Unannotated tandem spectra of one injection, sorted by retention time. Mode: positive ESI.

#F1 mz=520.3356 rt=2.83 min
strong (>30%): 503.300 520.342
medium (5-30%): 89.060 131.071 172.060 256.884 257.093 265.164 294.941 295.044 309.195 333.113 364.117 396.262 418.222 435.189 449.891 453.130 453.980 473.913 474.212 500.239 501.265 504.311 505.303 517.286 518.295
weak (<5%): 506.938

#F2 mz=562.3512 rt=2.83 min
strong (>30%): 199.118 543.296 544.313 562.351
medium (5-30%): 89.067 105.071 175.097 197.105 227.135 243.142 265.117 272.040 279.170 298.198 306.210 324.182 365.187 415.256 420.200 424.280 427.156 445.467 459.296 500.256 546.312 557.244 560.324 560.369

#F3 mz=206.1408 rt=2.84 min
strong (>30%): 206.143
medium (5-30%): 126.091 169.990 170.114 171.130 186.957 189.054
weak (<5%): 177.113

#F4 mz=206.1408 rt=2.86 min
strong (>30%): 206.141
medium (5-30%): 163.935 170.118 188.127

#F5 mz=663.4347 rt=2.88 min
strong (>30%): 292.176 380.227 618.383 622.034
medium (5-30%): 120.080 204.117 208.960 214.095 223.104 244.967 251.119 257.132 293.179 330.965 336.208 366.216 400.055 424.256 425.255 460.936 468.279 540.005 565.220 590.376 590.414 600.352 619.383 648.371

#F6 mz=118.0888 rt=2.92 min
strong (>30%): 118.088
medium (5-30%): 96.516

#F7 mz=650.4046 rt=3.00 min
strong (>30%): 89.060 133.086 177.107 480.265 536.214 635.391 647.737
medium (5-30%): 265.152 281.129 287.156 325.948 328.072 350.221 353.181 357.021 367.763 377.777 378.230 432.997 486.227 492.527 513.940 603.382 614.950 622.028 627.709 633.182 648.357

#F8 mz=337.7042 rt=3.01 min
strong (>30%): 89.061 133.086 145.021 165.050 177.114 189.042 193.047 196.089 240.103 298.175 301.037 301.156 327.708 329.183 333.053
medium (5-30%): 134.089 192.079 224.849 330.216

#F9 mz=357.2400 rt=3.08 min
strong (>30%): 89.058 133.088 177.114 265.168 340.208 340.708
medium (5-30%): 103.036 117.095 129.048 148.007 155.112 221.133 243.157 248.081 277.091 323.228 327.209 343.952 348.708 350.222 351.203 353.203
weak (<5%): 341.156 352.664

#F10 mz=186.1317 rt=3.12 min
strong (>30%): 145.107 163.114 186.131
medium (5-30%): 83.089 101.937 118.943 127.092 128.950 145.929 146.043 159.968 161.970 163.950

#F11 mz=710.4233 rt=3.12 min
strong (>30%): 710.413
medium (5-30%): 89.063 103.039 130.052 130.084 133.091 147.067 159.115 163.097 176.103 177.114 191.094 294.190 316.810 324.021 331.057 334.980 383.259 395.236 460.463 525.993 628.297 635.265 663.397 693.402 694.364 694.392 706.094

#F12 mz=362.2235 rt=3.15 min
strong (>30%): 89.060 133.086 177.112 193.049 221.155
medium (5-30%): 102.069 155.101 178.007 178.045 180.987 194.053 198.866 199.114 229.086 231.052 239.148 251.204 253.957 256.089 265.171 268.210 289.147 300.302 340.216 345.065 345.148 362.226
weak (<5%): 187.207

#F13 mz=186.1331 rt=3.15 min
strong (>30%): 127.091 145.105 163.115 186.137
medium (5-30%): 97.050 105.054 116.968 125.135 137.987 161.965 163.201 167.106 181.126

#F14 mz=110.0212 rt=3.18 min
strong (>30%): 98.521 110.020
medium (5-30%): 89.510 93.070 98.013

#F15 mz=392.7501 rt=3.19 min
strong (>30%): 89.061 133.086 177.113 199.124
medium (5-30%): 146.091 175.095 178.115 191.083 254.142 265.163 267.941 307.161 309.153 312.178 340.704 353.227 372.980 384.231 385.234

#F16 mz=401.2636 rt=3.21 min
strong (>30%): 89.061 133.091 162.112 175.135 177.109 178.119 188.113 205.140 219.063 243.158 311.200 365.255 370.734 381.120 383.261 384.245 384.736 398.692 399.184
medium (5-30%): 150.044 161.119 199.118 256.154 283.181 295.163 305.060 383.294 392.741

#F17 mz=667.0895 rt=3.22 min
strong (>30%): 622.032
medium (5-30%): 173.093 222.169 234.012 234.091 238.117 331.960 352.932 393.970 478.009 540.007 593.648 623.025 624.451 626.527
weak (<5%): 248.976 249.959 289.944 290.934 324.119 351.174 353.933 386.129 414.194 464.201 477.972 602.022 612.304

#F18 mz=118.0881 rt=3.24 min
strong (>30%): 118.086
weak (<5%): 89.168

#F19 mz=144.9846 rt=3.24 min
strong (>30%): 121.971 131.967 144.984
medium (5-30%): 123.972 128.045

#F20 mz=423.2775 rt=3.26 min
strong (>30%): 89.064 133.086 134.090 276.154 406.248 406.746 414.765 415.255 417.238
medium (5-30%): 129.106 130.085 177.115 178.115 200.097 218.090 237.144 239.155 247.053 265.160 275.192 285.013 288.057 295.187 309.193 317.715 384.231 398.244 416.286

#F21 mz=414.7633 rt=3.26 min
strong (>30%): 114.091 129.108 133.090 147.103 160.966 175.130 177.113 195.126 243.150 281.173 309.199 354.194 355.001 400.238 406.249
medium (5-30%): 89.059 165.127 177.148 218.135 221.130 230.155 232.128 265.166 371.236 395.231 397.249 398.239 413.259

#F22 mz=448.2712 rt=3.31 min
strong (>30%): 80.053 133.088 167.033 177.099 188.098 230.153 238.091 254.142 340.206 370.242 419.230 428.763 431.192 432.181 437.300 439.270 439.787 446.075
medium (5-30%): 89.086 228.117 241.009 284.025 321.172 389.083 397.239 417.749 431.116 439.755

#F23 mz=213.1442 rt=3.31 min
strong (>30%): 121.065 161.101 195.128 197.119
medium (5-30%): 196.129

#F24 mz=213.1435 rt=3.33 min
strong (>30%): 213.144
medium (5-30%): 149.943 179.100 195.130
weak (<5%): 198.146

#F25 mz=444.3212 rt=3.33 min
strong (>30%): 89.062 103.039 191.136 336.236 351.240 427.293 444.323
medium (5-30%): 144.063 147.065 147.102 161.120 177.108 221.138 236.997 239.128 247.148 263.178 289.178 313.177 323.173 327.159 374.679 383.231 428.297 428.754 437.286 441.259 441.302

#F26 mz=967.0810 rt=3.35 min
strong (>30%): 922.013
medium (5-30%): 259.134 299.930 565.964 677.969 789.996 799.348 923.015 924.009
weak (<5%): 190.029 229.923 268.922 288.114 301.969 306.817 376.003 391.925 449.946 458.943 461.012 586.823 655.961 671.265 696.887 784.055 820.524 925.012 944.159

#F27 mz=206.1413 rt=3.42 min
strong (>30%): 206.141
medium (5-30%): 117.928 145.021 145.940 163.939 170.126 188.125 189.021 189.144

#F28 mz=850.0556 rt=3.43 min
strong (>30%): 808.012 850.048
medium (5-30%): 253.160 288.184 295.101 296.190 299.938 300.179 311.190 315.125 332.985 339.947 357.967 370.159 385.756 416.232 419.001 431.943 437.193 481.990 527.170 532.289 675.994 676.986 723.300 806.293 808.993 825.833

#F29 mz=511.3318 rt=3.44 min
strong (>30%): 89.062 125.139 130.048 133.086 134.013 134.087 245.117 393.214 502.820 503.312 506.239
medium (5-30%): 156.985 191.120 221.133 238.172 285.055 287.159 289.877 361.855 385.195 393.016 451.981 453.174 472.658 481.253 494.291 505.310 509.351

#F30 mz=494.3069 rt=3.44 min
strong (>30%): 133.088 475.222 492.241
medium (5-30%): 89.063 111.051 149.022 177.116 178.081 193.049 199.118 201.071 213.141 237.082 283.174 287.087 289.093 303.049 313.085 327.069 327.198 336.050 337.093 368.925 426.276 431.941 435.045 483.735 487.780

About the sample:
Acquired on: maXis
Preparation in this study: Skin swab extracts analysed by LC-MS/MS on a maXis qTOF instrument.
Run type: pooled QC
Title: skin swabs
